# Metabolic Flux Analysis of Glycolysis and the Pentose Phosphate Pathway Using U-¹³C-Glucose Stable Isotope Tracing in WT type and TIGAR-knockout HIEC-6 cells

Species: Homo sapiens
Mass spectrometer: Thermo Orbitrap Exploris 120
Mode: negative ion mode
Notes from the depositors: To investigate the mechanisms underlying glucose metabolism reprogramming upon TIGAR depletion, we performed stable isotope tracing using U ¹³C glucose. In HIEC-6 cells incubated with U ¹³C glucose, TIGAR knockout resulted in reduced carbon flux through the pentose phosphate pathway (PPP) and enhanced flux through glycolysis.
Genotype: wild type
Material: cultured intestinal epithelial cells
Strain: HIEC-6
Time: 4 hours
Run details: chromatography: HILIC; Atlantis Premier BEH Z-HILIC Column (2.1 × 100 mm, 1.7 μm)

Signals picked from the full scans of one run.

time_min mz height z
0.40 342.2471 6.2e5 -
0.40 203.0821 5.8e5 -
0.40 251.2016 5.7e5 -
0.40 193.0870 5.6e5 -
0.40 165.0409 4.8e5 -
0.40 249.1861 4.8e5 -
0.40 864.5755 4.8e5 -
0.40 804.5762 4.5e5 1
0.40 814.5599 4.2e5 1
0.40 720.5184 3.4e5 1
0.40 796.5486 3.2e5 -
0.40 830.5916 2.7e5 -
0.40 505.4239 2.4e5 -
0.40 769.5217 2.3e5 -
0.40 489.2129 2.1e5 -
0.40 257.1395 1.8e5 -
0.40 742.5381 1.6e5 -
0.41 666.4505 1.8e6 1
0.41 135.0450 9.8e5 -
0.41 365.1393 9.3e5 1
0.41 239.2017 8.0e5 1
0.41 690.4503 6.7e5 1
0.41 299.0265 4.9e5 -
0.41 722.5130 3.8e5 1
0.41 357.1496 3.7e5 1
0.41 762.5289 3.5e5 -
0.41 343.2279 3.4e5 -
0.41 764.5232 3.4e5 1
0.41 445.1867 3.3e5 -
0.41 433.3323 3.1e5 -
0.41 283.1374 3.1e5 -
0.41 396.1461 2.8e5 -
0.41 694.4818 1.7e5 -
0.41 716.5236 1.7e5 -
0.41 225.1860 1.7e6 1
0.41 299.2592 1.3e6 -
0.41 283.1105 5.1e5 -
0.41 73.0295 4.4e5 -
0.41 237.1860 4.1e5 -
0.41 309.1530 3.6e5 1
0.41 298.1296 3.0e5 -
0.41 762.5078 2.7e5 -
0.41 313.1917 2.4e5 -
0.41 354.2471 2.4e5 -
0.41 285.1707 2.1e5 -
0.41 212.0751 2.1e5 -
0.41 238.0721 1.9e5 -
0.42 319.2279 3.8e5 1
0.42 764.5445 3.3e5 -
0.42 150.0019 3.0e5 -
0.42 323.2341 2.9e5 -
0.42 794.5334 2.3e5 -
0.42 155.0714 2.2e5 -
0.42 99.0452 2.0e5 -
0.42 201.0254 1.8e5 -
0.42 117.9287 1.4e6 -
0.42 664.4346 5.2e5 1
0.42 144.0455 5.2e5 -
0.42 328.2314 3.1e5 -
0.42 169.0870 2.1e5 -
0.42 154.0636 1.6e5 -
0.43 269.2122 1.7e6 1
0.43 239.1289 1.4e6 1
0.43 295.2280 1.1e6 -
0.43 168.9894 8.3e5 -
0.43 151.0401 6.2e5 -
0.43 293.2123 4.6e5 -
0.43 295.1375 3.5e5 -
0.43 197.0204 3.3e5 -
0.43 708.4458 2.8e5 1
0.43 317.2122 2.5e5 -
0.43 136.0166 2.5e5 -
0.43 294.2156 1.9e5 -
0.43 349.1445 1.7e5 -
0.43 185.1546 8.0e5 -
0.43 211.1704 7.6e5 -
0.43 207.1391 5.1e5 -
0.43 248.9733 4.3e5 -
0.43 281.1735 3.6e5 -
0.43 223.1704 3.5e5 -
0.43 223.1340 3.4e5 -
0.43 283.2280 2.6e5 -
0.43 277.1809 2.5e5 -
0.43 255.1967 2.3e5 -
0.43 285.2436 1.8e5 -
0.43 138.0197 1.5e6 1
0.43 224.0565 2.0e5 -
0.43 168.0302 2.0e5 -
0.44 235.1703 2.6e5 -
0.44 241.1446 2.2e5 -
0.44 271.2279 1.2e6 1
0.44 225.0720 9.2e5 -
0.44 761.5817 6.4e5 -
0.44 151.0765 2.2e5 -
0.44 267.1966 2.0e5 -
0.44 273.1344 1.7e5 -
0.45 311.2229 2.5e5 -
0.45 233.1547 2.4e5 -
0.45 263.1653 2.0e5 -
0.45 243.1602 1.6e5 -
0.45 369.0564 4.7e5 1
0.45 161.9356 2.8e5 -
0.46 235.9736 1.5e6 -
0.46 197.1547 7.1e5 -
0.46 277.1446 6.9e5 1
0.46 759.5657 5.5e5 1
0.46 630.3413 3.7e5 1
0.46 762.5849 3.3e5 -
0.46 241.1809 2.8e5 -
0.46 144.8664 1.8e5 -
0.46 84.9906 4.5e5 -
0.46 733.5502 3.5e5 1
0.46 608.3570 2.0e5 -
0.47 353.0489 5.6e5 1
0.47 230.9969 3.3e5 -
0.47 313.2385 2.1e5 -
0.47 315.1966 1.7e5 -
0.47 183.0047 1.7e6 1
0.47 117.9287 1.2e6 1
0.47 165.8373 7.0e5 -
0.47 241.0731 3.5e5 1
0.47 87.0034 1.8e5 -
0.47 108.0455 1.7e5 -
0.48 273.1272 4.1e5 2
0.48 167.8344 2.0e5 -
0.48 227.1653 3.1e5 1
0.48 236.0963 2.8e5 -
0.48 162.9824 1.1e6 -
0.48 183.1390 6.1e5 1
0.48 393.1011 2.2e5 -
0.48 315.2541 1.7e5 -
0.49 194.9058 1.4e6 -
0.49 236.1054 1.1e6 1
0.49 221.1547 6.6e5 1
0.49 135.8948 5.4e5 -
0.49 211.0563 1.8e5 -
0.49 117.9287 1.3e6 -
0.49 309.1704 2.4e5 -
0.49 472.2188 2.4e5 -
0.49 109.0295 1.6e5 -
0.50 225.0076 4.6e5 -
0.50 99.0087 2.3e5 -
0.50 243.1966 2.2e5 -
0.50 213.0324 2.2e5 -
0.50 334.0833 1.8e5 -
0.50 235.9736 1.5e6 -
0.50 552.2733 1.1e6 1
0.50 239.1264 1.1e6 1
0.50 554.2893 5.4e5 1
0.50 506.2888 5.0e5 1
0.50 98.9491 3.8e5 -
0.50 333.0854 1.9e5 -
0.51 168.9894 6.9e5 -
0.51 610.2764 1.7e5 -
0.51 414.2133 1.0e6 1
0.51 213.1496 6.6e5 1
0.51 169.1234 3.0e5 -
0.52 215.1289 2.6e5 -
0.52 527.2610 2.4e5 -
0.52 167.0201 2.1e5 -
0.52 628.1985 1.7e5 -
0.52 884.5376 2.8e5 -
0.52 887.5536 1.8e5 1
0.53 141.0172 1.1e6 -
0.53 526.2575 7.0e5 -
0.53 269.1395 5.0e5 1
0.53 142.9249 4.8e5 -
0.53 256.1555 2.9e5 -
0.53 191.1077 2.5e5 -
0.53 664.3814 2.2e5 -
0.53 229.1809 1.6e5 -
0.53 228.1605 1.5e5 -
0.53 225.1496 5.4e5 1
0.53 270.2075 4.6e5 1
0.53 627.3498 2.9e5 -
0.53 640.2925 2.0e5 -
0.53 289.1657 1.7e5 -
0.54 885.5499 9.1e5 1
0.54 480.2732 4.2e5 1
0.54 558.3336 2.5e5 1
0.54 273.1344 2.5e5 -
0.54 297.1344 1.1e6 1
0.54 508.3409 7.1e5 1
0.54 506.3252 7.1e5 1
0.54 329.2334 6.5e5 1
0.54 114.9341 5.8e5 -
0.54 883.5341 5.3e5 -
0.54 612.2612 2.8e5 1
0.54 662.3651 2.6e5 1
0.54 201.1496 2.1e5 -
0.54 556.3167 2.0e5 -
0.54 285.2072 1.8e5 -
0.54 531.2726 1.8e5 -
0.54 529.2581 1.7e5 1
0.54 163.0612 1.5e5 -
0.54 608.3933 1.5e5 -
0.55 602.3464 1.1e6 1
0.55 201.1132 1.1e6 1
0.55 199.1340 9.3e5 1
0.55 626.3463 9.1e5 -
